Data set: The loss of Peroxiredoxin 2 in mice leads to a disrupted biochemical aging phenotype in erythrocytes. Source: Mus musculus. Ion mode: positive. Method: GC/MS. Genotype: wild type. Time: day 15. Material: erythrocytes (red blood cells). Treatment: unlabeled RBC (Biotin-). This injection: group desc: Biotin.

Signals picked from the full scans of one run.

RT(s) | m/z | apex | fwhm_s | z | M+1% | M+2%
496 | 191.2 | 7.8e4 | 2 | - | - | -
497 | 221.2 | 1.2e5 | 1 | - | - | -
497 | 209.1 | 9.5e4 | 3 | - | - | -
497 | 282.3 | 7.6e4 | 1 | - | - | -
497 | 146.4 | 8.6e4 | 1 | - | - | -
497 | 96.0 | 8.1e4 | 4 | - | - | -
498 | 263.3 | 1.7e5 | 1 | 1 | 8 | 17
498 | 66.1 | 6.3e4 | 2 | - | - | -
498 | 267.3 | 6.1e4 | 1 | - | - | -
499 | 73.7 | 6.5e4 | 1 | - | - | -
499 | 74.7 | 1.2e5 | 2 | - | - | -
501 | 280.9 | 1.1e5 | 2 | - | - | -
501 | 146.4 | 1.2e5 | 2 | - | - | -
501 | 193.1 | 7.1e4 | 2 | - | - | -
502 | 281.2 | 1.2e5 | 3 | - | - | -
502 | 148.1 | 9.0e4 | 6 | - | - | -
502 | 206.5 | 1.3e5 | 3 | - | - | -
502 | 72.2 | 1.3e5 | 1 | - | - | -
502 | 171.1 | 6.1e4 | 3 | - | - | -
503 | 74.1 | 1.1e5 | 4 | - | - | -
503 | 114.1 | 1.0e5 | 2 | - | - | -
503 | 142.7 | 1.6e5 | 1 | - | - | -
503 | 329.3 | 1.3e5 | 1 | - | - | -
503 | 314.1 | 1.1e5 | 1 | - | - | -
503 | 191.1 | 9.1e4 | 8 | - | - | -
503 | 143.2 | 1.5e5 | 1 | - | - | -
503 | 100.1 | 9.6e4 | 1 | - | - | -
503 | 205.2 | 9.2e4 | 1 | - | - | -
504 | 96.3 | 6.3e4 | 1 | - | - | -
506 | 133.0 | 9.9e4 | 1 | - | - | -
506 | 78.0 | 7.1e4 | 2 | - | - | -
506 | 206.6 | 1.1e5 | 1 | - | - | -
507 | 192.1 | 6.3e4 | 3 | - | - | -
507 | 72.1 | 9.2e4 | 5 | - | - | -
507 | 96.2 | 6.3e4 | 3 | - | - | -
508 | 146.3 | 6.2e4 | 2 | - | - | -
508 | 299.1 | 7.1e4 | 2 | - | - | -
508 | 260.2 | 2.1e5 | 1 | - | - | -
509 | 76.6 | 8.9e4 | 1 | - | - | -
509 | 154.3 | 8.9e4 | 2 | - | - | -
510 | 191.2 | 7.5e4 | 2 | - | - | -
510 | 193.2 | 6.2e4 | 2 | - | - | -
510 | 247.2 | 6.2e4 | 1 | - | - | -
510 | 129.1 | 6.1e4 | 1 | - | - | -
511 | 96.0 | 1.1e5 | 2 | - | - | -
511 | 115.0 | 1.1e5 | 2 | - | - | -
511 | 299.2 | 1.7e5 | 2 | 1 | 16 | -
511 | 115.1 | 8.5e4 | 1 | - | - | -
511 | 116.1 | 7.9e4 | 1 | - | - | -
511 | 76.1 | 6.8e4 | 10 | - | - | -
511 | 100.2 | 6.4e4 | 1 | - | - | -
512 | 191.0 | 8.9e4 | 7 | - | - | -
513 | 72.2 | 7.8e4 | 2 | - | - | -
514 | 75.2 | 1.6e5 | 2 | - | - | -
514 | 58.1 | 1.2e5 | 1 | - | - | -
514 | 149.2 | 6.8e4 | 1 | - | - | -
514 | 84.3 | 6.2e4 | 2 | - | - | -
514 | 69.1 | 7.1e4 | 1 | - | - | -
514 | 145.8 | 7.1e4 | 3 | - | - | -
514 | 83.9 | 6.5e4 | 3 | - | - | -
515 | 133.0 | 8.3e4 | 7 | - | - | -
516 | 148.6 | 7.3e4 | 1 | - | - | -
517 | 191.1 | 8.2e4 | 4 | - | - | -
517 | 77.1 | 1.2e5 | 5 | - | - | -
517 | 206.2 | 8.8e4 | 2 | - | - | -
520 | 133.2 | 1.1e5 | 3 | - | - | -
520 | 369.1 | 2.1e5 | 1 | 1 | 34 | 14
520 | 299.2 | 1.9e5 | 1 | 1 | 28 | 13
520 | 217.2 | 1.5e5 | 1 | 1 | 23 | 20
520 | 132.9 | 1.2e5 | 2 | - | - | -
520 | 146.3 | 8.9e4 | 2 | - | - | -
520 | 148.1 | 8.8e4 | 4 | - | - | -
520 | 193.1 | 6.6e4 | 2 | - | - | -
520 | 68.9 | 7.2e4 | 1 | - | - | -
521 | 74.1 | 8.7e4 | 5 | - | - | -
521 | 209.1 | 1.1e5 | 3 | - | - | -
521 | 283.1 | 6.3e4 | 2 | - | - | -
522 | 211.1 | 2.4e5 | 3 | - | - | -
522 | 69.1 | 8.1e4 | 7 | - | - | -
523 | 206.6 | 2.1e5 | 1 | - | - | -
524 | 209.2 | 7.2e4 | 3 | - | - | -
525 | 66.1 | 7.5e4 | 2 | - | - | -
525 | 71.6 | 6.5e4 | 1 | - | - | -
525 | 221.2 | 6.1e4 | 1 | - | - | -
526 | 206.4 | 1.1e5 | 1 | - | - | -
527 | 69.1 | 1.2e5 | 2 | - | - | -
527 | 71.1 | 7.4e4 | 2 | - | - | -
527 | 218.4 | 6.0e4 | 2 | - | - | -
528 | 115.1 | 1.7e5 | 1 | - | - | -
528 | 102.1 | 1.5e5 | 1 | - | - | -
528 | 141.2 | 1.1e5 | 1 | - | - | -
528 | 244.2 | 9.1e4 | 1 | - | - | -
528 | 116.2 | 8.3e4 | 1 | - | - | -
528 | 100.2 | 7.8e4 | 2 | - | - | -
528 | 299.2 | 6.4e4 | 2 | - | - | -
528 | 103.1 | 6.0e4 | 4 | - | - | -
528 | 162.1 | 1.1e5 | 1 | - | - | -
528 | 101.4 | 7.3e4 | 1 | - | - | -
528 | 188.2 | 6.7e4 | 1 | - | - | -
528 | 281.2 | 1.2e5 | 1 | - | - | -
